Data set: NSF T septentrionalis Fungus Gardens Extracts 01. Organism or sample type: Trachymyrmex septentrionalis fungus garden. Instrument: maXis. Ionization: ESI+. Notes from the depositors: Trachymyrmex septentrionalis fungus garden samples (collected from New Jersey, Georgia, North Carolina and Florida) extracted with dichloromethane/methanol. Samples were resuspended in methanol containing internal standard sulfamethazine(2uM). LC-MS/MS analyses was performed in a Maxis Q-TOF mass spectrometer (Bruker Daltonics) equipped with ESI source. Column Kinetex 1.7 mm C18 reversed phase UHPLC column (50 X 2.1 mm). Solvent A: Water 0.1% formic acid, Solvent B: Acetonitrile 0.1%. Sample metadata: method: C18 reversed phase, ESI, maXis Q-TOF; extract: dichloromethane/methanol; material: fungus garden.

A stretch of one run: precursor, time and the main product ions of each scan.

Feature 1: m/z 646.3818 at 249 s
strong (>30%): 166.086 265.173 320.090 326.072 385.202 427.929 435.220 435.257 485.275 610.256

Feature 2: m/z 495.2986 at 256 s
strong (>30%): 202.114 233.068 294.851 327.200 331.168 419.975 463.238 481.263 481.916 482.266

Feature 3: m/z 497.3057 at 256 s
strong (>30%): 177.117 217.065 259.172 263.113 295.968 316.004 375.196 391.755 417.114 435.215

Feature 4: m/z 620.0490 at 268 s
strong (>30%): 327.205 358.952 396.939 453.457 483.106 492.925 540.350 596.992 611.296 617.004

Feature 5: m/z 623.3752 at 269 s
strong (>30%): 175.094 177.112 206.095 213.082 325.157 345.177 373.969 480.399 605.260 611.314

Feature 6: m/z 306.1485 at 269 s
strong (>30%): 185.097 213.091
medium (5-30%): 170.082 195.078 196.087 198.071 211.075 214.095
weak (<5%): 287.125 288.226

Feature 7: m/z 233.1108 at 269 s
strong (>30%): 233.110
medium (5-30%): 215.181

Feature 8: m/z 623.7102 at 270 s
strong (>30%): 622.027
medium (5-30%): 231.152 276.151 278.875 279.071 303.157 327.203 354.917 504.835 544.815

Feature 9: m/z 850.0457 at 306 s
strong (>30%): 808.002
medium (5-30%): 185.042 235.088 254.969 353.911 561.891 699.007 809.010 812.982 839.608

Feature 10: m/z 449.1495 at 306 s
strong (>30%): 337.020 393.084
medium (5-30%): 194.122 227.047 299.119 301.039 338.020 389.055 426.184 430.328

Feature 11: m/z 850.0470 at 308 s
strong (>30%): 808.001
medium (5-30%): 230.014 308.924 330.047 369.080 402.057 567.200 601.098 638.944 841.674

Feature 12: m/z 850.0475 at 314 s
strong (>30%): 808.003
medium (5-30%): 185.041 378.969 436.418 466.204 473.569 562.450 704.080 752.858 808.989

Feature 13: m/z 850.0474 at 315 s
strong (>30%): 807.998
medium (5-30%): 451.174 543.310 571.529 589.035 599.312 631.882 640.973 644.820 798.428

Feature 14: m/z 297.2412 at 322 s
strong (>30%): 240.230
medium (5-30%): 178.022 216.918 220.888 236.182 271.168 274.958 279.234

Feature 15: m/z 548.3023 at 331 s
strong (>30%): 199.127 423.220 424.221
medium (5-30%): 318.271 350.190 359.871 421.474 449.268 494.957 528.256

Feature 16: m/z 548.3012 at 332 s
strong (>30%): 199.121 330.158 423.213
medium (5-30%): 224.834 257.125 259.133 321.142 333.877 424.218 524.951

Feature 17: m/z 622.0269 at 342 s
strong (>30%): 622.034
medium (5-30%): 185.130 337.104 440.956 456.998 467.953 540.006 563.313 579.837 605.066

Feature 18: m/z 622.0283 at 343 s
strong (>30%): 622.033
medium (5-30%): 245.152 383.192 395.966 409.174 410.180 411.163 412.908 443.071 540.014

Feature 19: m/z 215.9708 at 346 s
strong (>30%): 179.994
medium (5-30%): 166.982 180.998 181.991
weak (<5%): 174.055 193.146

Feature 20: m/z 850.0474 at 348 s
strong (>30%): 437.190 438.194 808.004
medium (5-30%): 183.031 271.121 284.099 576.725 631.298 782.781 809.005

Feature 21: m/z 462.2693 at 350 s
strong (>30%): 173.083 217.106 218.110 255.163 445.245
medium (5-30%): 263.053 300.029 344.114 345.156 446.246

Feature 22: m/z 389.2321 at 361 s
strong (>30%): 191.142 192.145
medium (5-30%): 247.109 282.788 330.895 332.750 334.059 341.077 372.879 387.280

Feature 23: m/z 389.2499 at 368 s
strong (>30%): 389.252
medium (5-30%): 185.112 235.032 268.942 277.207 316.124 327.164 333.138 361.205 374.836

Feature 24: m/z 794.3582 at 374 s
strong (>30%): 734.335 794.363
medium (5-30%): 292.205 339.294 485.156 612.140 674.318 674.404 735.338 765.009

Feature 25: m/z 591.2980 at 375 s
strong (>30%): 555.277 573.292 591.298
medium (5-30%): 297.116 315.135 333.141 351.146 556.282 574.291
weak (<5%): 489.093

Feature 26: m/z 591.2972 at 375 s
strong (>30%): 573.290 591.299
medium (5-30%): 315.133 322.220 351.152 555.280 556.268 573.560 574.288 575.294

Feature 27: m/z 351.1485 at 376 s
strong (>30%): 351.146
medium (5-30%): 188.082 269.065 269.116 285.132 287.063 297.112 315.128 317.104 333.143

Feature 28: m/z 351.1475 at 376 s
strong (>30%): 351.147
medium (5-30%): 182.977 297.106 315.122 315.164 317.163 348.250 349.180
weak (<5%): 210.885 267.077

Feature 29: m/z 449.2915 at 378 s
strong (>30%): 225.103 242.127 268.110 324.207 325.209 350.185
medium (5-30%): 199.123 351.189 367.213 446.310

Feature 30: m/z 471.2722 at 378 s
strong (>30%): 471.275
medium (5-30%): 209.069 241.051 258.048 303.937 311.228 372.166 373.171 429.194 457.088

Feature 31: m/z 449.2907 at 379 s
strong (>30%): 242.127 268.109 324.208 350.185 351.189 353.246
medium (5-30%): 199.125 219.144 225.100 325.208

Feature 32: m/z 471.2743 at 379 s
strong (>30%): 471.269
medium (5-30%): 187.115 188.965 260.210 346.191 348.140 370.120 371.147 372.164 423.133

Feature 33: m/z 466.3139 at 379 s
strong (>30%): 324.207 325.208 350.185 407.165
medium (5-30%): 199.120 205.055 225.104 242.133 308.892 367.218

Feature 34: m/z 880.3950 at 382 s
strong (>30%): 821.362 880.401
medium (5-30%): 229.125 233.107 356.022 469.925 565.643 649.646 820.369 822.388

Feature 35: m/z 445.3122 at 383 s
strong (>30%): 445.314
medium (5-30%): 187.099 321.102 336.968 371.185 373.225 387.210 404.096 417.208 427.070

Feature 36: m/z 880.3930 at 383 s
strong (>30%): 820.370 880.396
medium (5-30%): 185.041 318.219 415.093 596.984 615.290 657.128 708.966 821.389

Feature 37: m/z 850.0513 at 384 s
strong (>30%): 807.997
medium (5-30%): 206.020 341.051 381.109 440.251 512.960 558.608 682.813 700.992 808.999

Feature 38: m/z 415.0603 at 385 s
strong (>30%): 230.061
medium (5-30%): 186.036 188.059 192.089 202.070 202.095 248.082 262.093 262.954 361.082

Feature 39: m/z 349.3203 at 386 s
strong (>30%): 349.321
medium (5-30%): 215.061 277.231 305.021 331.210 341.318
weak (<5%): 223.219 226.967 305.284 347.300

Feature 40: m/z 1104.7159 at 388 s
strong (>30%): 682.630
medium (5-30%): 326.280 425.876 491.105 635.353 680.668 822.113 880.671 1070.347 1099.387

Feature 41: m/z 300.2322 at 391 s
strong (>30%): 197.135 204.136 212.236 214.175 220.170 223.155 241.160 249.099 282.277 300.233

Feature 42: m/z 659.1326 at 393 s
strong (>30%): 341.062 342.064
medium (5-30%): 340.192 363.086 371.229 455.738 485.283 492.929 557.307 585.258

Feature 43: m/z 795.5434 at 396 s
strong (>30%): 795.541
medium (5-30%): 281.113 324.026 337.114 497.285 528.900 620.163 653.074 661.869 663.395

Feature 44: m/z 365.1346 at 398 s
strong (>30%): 311.125 329.137 347.151 362.270
medium (5-30%): 199.946 209.119 258.159 266.043 283.249 289.165

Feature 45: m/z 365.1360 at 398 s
strong (>30%): 197.032 231.125 250.177 283.157 284.302 287.096 301.167 311.126 331.146 347.155

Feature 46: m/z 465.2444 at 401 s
strong (>30%): 465.247
medium (5-30%): 179.108 195.130 204.013 242.954 243.075 334.094 385.290 385.331 386.292

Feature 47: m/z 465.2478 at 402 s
strong (>30%): 385.287 465.249
medium (5-30%): 252.884 286.073 323.223 336.202 336.885 341.235 412.014 429.032

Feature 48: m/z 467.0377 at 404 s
strong (>30%): 300.050
medium (5-30%): 198.968 301.052 302.044
weak (<5%): 242.957 244.951 267.058 272.054 282.046 355.081

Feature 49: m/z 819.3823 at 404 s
strong (>30%): 353.354
medium (5-30%): 209.061 241.187 299.262 318.916 336.327 337.328 354.351 488.996 815.442

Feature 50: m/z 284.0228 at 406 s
strong (>30%): 195.115 196.118 237.161 241.191
medium (5-30%): 200.199 240.167 258.875 259.117 267.068 282.280

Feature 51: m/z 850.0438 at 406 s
strong (>30%): 808.000
medium (5-30%): 361.974 366.140 437.121 448.791 491.460 671.243 684.046 714.983 809.009

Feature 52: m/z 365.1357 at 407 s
strong (>30%): 365.135
medium (5-30%): 284.194 284.280 294.935 314.189 317.207 328.061 329.131 341.072 347.142

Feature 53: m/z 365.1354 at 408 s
strong (>30%): 365.135
medium (5-30%): 242.058 243.095 250.139 305.144 319.030 327.234 332.028 349.110 350.346

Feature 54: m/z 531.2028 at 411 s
strong (>30%): 495.225 531.201
medium (5-30%): 267.098 285.102 303.111 413.149 451.218 451.332 452.331 496.231

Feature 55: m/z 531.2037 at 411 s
strong (>30%): 285.098 413.146 451.332 495.229 531.204
medium (5-30%): 268.171 413.201 451.214 452.339 496.225

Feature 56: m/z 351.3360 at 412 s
strong (>30%): 351.336
medium (5-30%): 207.077 234.118 265.256 268.167 287.227 311.194 336.324
weak (<5%): 335.753 349.323

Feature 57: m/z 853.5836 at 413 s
strong (>30%): 853.583
medium (5-30%): 807.997
weak (<5%): 290.933 479.258 495.216 522.985 524.471 531.289 622.732 809.010

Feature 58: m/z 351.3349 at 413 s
strong (>30%): 351.335
medium (5-30%): 185.092 218.009 225.134 231.178 269.172 296.996 335.225 336.227 336.322

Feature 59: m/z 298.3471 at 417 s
strong (>30%): 298.344
medium (5-30%): 183.128 184.198 186.222 197.133 211.153 242.005 246.230 253.190 268.010

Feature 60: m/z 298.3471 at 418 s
strong (>30%): 298.345
medium (5-30%): 177.033 187.089 197.131 198.135 211.149 213.108 225.122 252.260 266.122

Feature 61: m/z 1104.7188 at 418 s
strong (>30%): 682.632 683.636
medium (5-30%): 544.825 684.642 746.640 823.469 839.198 909.365 933.367 1102.304

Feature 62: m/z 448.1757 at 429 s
strong (>30%): 404.183
medium (5-30%): 232.040 232.081 287.165 331.163 339.217 387.183 405.194 428.153 448.173

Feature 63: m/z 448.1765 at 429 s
strong (>30%): 404.185 448.176
medium (5-30%): 242.199 261.224 331.168 387.024 405.179 406.182 415.207 446.291

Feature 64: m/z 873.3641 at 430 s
strong (>30%): 404.186 448.176 449.181
medium (5-30%): 405.195 450.179
weak (<5%): 244.132 390.859 665.391 734.890 817.950

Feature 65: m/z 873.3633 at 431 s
strong (>30%): 448.176
medium (5-30%): 404.187 405.190 449.179 450.175

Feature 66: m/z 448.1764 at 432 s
strong (>30%): 404.186 448.176
medium (5-30%): 405.189
weak (<5%): 210.147 233.050 279.096 321.195 339.098 406.176 406.199

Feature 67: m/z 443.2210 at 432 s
strong (>30%): 272.056 382.202
medium (5-30%): 184.044 210.054 228.068 332.136 345.185 375.121 393.197 394.202

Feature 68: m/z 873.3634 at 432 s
strong (>30%): 448.176
medium (5-30%): 404.187 449.179 450.176
weak (<5%): 405.192

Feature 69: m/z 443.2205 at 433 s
strong (>30%): 210.056 228.067 272.060 382.201
medium (5-30%): 191.142 202.068 237.149 247.240 299.134 331.163

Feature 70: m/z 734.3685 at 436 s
strong (>30%): 404.187 448.176
medium (5-30%): 405.191 449.180 450.177
weak (<5%): 306.172

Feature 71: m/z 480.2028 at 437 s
strong (>30%): 404.186
medium (5-30%): 198.057 210.053 228.074 239.082 270.089 331.163 333.144 382.208 405.187

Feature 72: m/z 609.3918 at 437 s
strong (>30%): 309.181
medium (5-30%): 310.186 321.241 323.198
weak (<5%): 197.095 306.173 306.680 322.241 324.201 327.190

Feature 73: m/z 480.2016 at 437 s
strong (>30%): 382.205 404.185
medium (5-30%): 212.057 213.060 228.069 326.216 383.208 393.194 405.190 405.217

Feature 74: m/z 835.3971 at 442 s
strong (>30%): 835.401
medium (5-30%): 281.954 297.034 338.186 418.211
weak (<5%): 327.287 415.240 500.608 631.004 742.832

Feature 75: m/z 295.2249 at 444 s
strong (>30%): 282.106
medium (5-30%): 202.120 221.135 238.141 255.121 267.082 282.176 283.105
weak (<5%): 239.145 269.099

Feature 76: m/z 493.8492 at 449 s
strong (>30%): 191.140 239.141 277.176 325.861 371.240 389.247 413.329 437.224 445.280 447.296

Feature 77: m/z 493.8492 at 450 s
strong (>30%): 203.145 249.165 277.100 331.215 387.229 389.268 413.138 413.321 419.206 447.285

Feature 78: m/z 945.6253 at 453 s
strong (>30%): 341.176 359.189 643.401 644.407
medium (5-30%): 309.280 342.178 360.191 377.203 378.198 645.412

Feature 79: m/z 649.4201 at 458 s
strong (>30%): 347.194
medium (5-30%): 345.184 345.232 348.198 361.192 647.333
weak (<5%): 347.132 349.177 589.335 646.629

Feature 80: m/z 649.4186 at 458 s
strong (>30%): 347.195
medium (5-30%): 309.280 348.199 349.198 647.337
weak (<5%): 191.076 288.095 343.189 363.178 557.377

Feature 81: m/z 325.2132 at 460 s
strong (>30%): 325.216
medium (5-30%): 228.093 253.124 259.883 283.287 297.154 299.124 307.142 308.318 317.147

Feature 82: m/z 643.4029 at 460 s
strong (>30%): 359.188 377.200
medium (5-30%): 341.180 342.181 360.194 378.204 643.399
weak (<5%): 297.279 309.283 361.208

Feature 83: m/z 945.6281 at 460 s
strong (>30%): 359.188 643.403 644.403
medium (5-30%): 341.175 360.192 377.199 378.202 645.401
weak (<5%): 347.201 646.420

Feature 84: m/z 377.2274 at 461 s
strong (>30%): 341.177 359.188
medium (5-30%): 247.115 250.065 260.135 264.106 323.201 357.154 361.177 375.159

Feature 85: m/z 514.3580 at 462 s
strong (>30%): 389.251 447.293
medium (5-30%): 197.114 230.152 233.029 255.156 331.209 503.319 505.334 511.212

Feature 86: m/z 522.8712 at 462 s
strong (>30%): 194.012 222.025 233.174 281.167 339.199 389.254 447.289 487.347 505.330 506.331

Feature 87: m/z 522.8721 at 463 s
strong (>30%): 255.158 294.173 314.210 331.212 371.240 387.234 389.249 447.305 493.317 505.325

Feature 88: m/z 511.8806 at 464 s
strong (>30%): 313.195 331.208 389.250 447.293 503.325 505.335 509.274
medium (5-30%): 271.149 309.227 445.279

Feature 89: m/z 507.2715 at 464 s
strong (>30%): 507.268
medium (5-30%): 359.182 425.976 426.993
weak (<5%): 273.105 304.197 361.182 391.168 392.206 409.280

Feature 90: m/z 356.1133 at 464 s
strong (>30%): 300.053 356.114
medium (5-30%): 189.128 248.062 266.063 301.053 308.107 322.128 323.135 354.285

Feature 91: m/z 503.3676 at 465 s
strong (>30%): 226.130 233.175 251.188 309.237 347.199 348.203 372.321 373.235 501.321 503.373

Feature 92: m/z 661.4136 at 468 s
strong (>30%): 359.191 375.166 377.199 395.205
medium (5-30%): 243.117 326.220 360.195 378.199 625.392 643.398

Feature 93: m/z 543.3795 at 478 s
strong (>30%): 313.198 331.214 389.250 447.293 505.336
medium (5-30%): 390.255 429.284 448.301 506.343 541.367

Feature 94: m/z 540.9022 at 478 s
strong (>30%): 389.252 447.290 505.338
medium (5-30%): 233.172 255.157 313.197 331.210 371.247 503.310 506.337

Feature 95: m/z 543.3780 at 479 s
strong (>30%): 313.203 331.208 389.252 390.255 447.292 448.298 505.336 506.335
medium (5-30%): 503.311 541.314

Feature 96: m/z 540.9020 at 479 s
strong (>30%): 389.261 447.293 505.333
medium (5-30%): 233.173 309.231 331.208 367.272 422.197 448.285 503.316

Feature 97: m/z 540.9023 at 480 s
strong (>30%): 313.201 389.249 447.287 505.335
medium (5-30%): 253.258 371.249 429.274 445.272 503.315 539.351

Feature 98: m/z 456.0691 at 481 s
strong (>30%): 207.005 289.082
medium (5-30%): 179.993 182.008 191.995 208.008 255.095 256.100 272.055 290.086

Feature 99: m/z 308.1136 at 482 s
strong (>30%): 167.994 308.118
medium (5-30%): 166.986 169.002 169.991 176.114 191.177 219.227 246.081 246.130

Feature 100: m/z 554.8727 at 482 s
strong (>30%): 340.320 554.873
medium (5-30%): 341.328 342.332 348.254 420.216 447.303 505.334
weak (<5%): 451.004 506.367
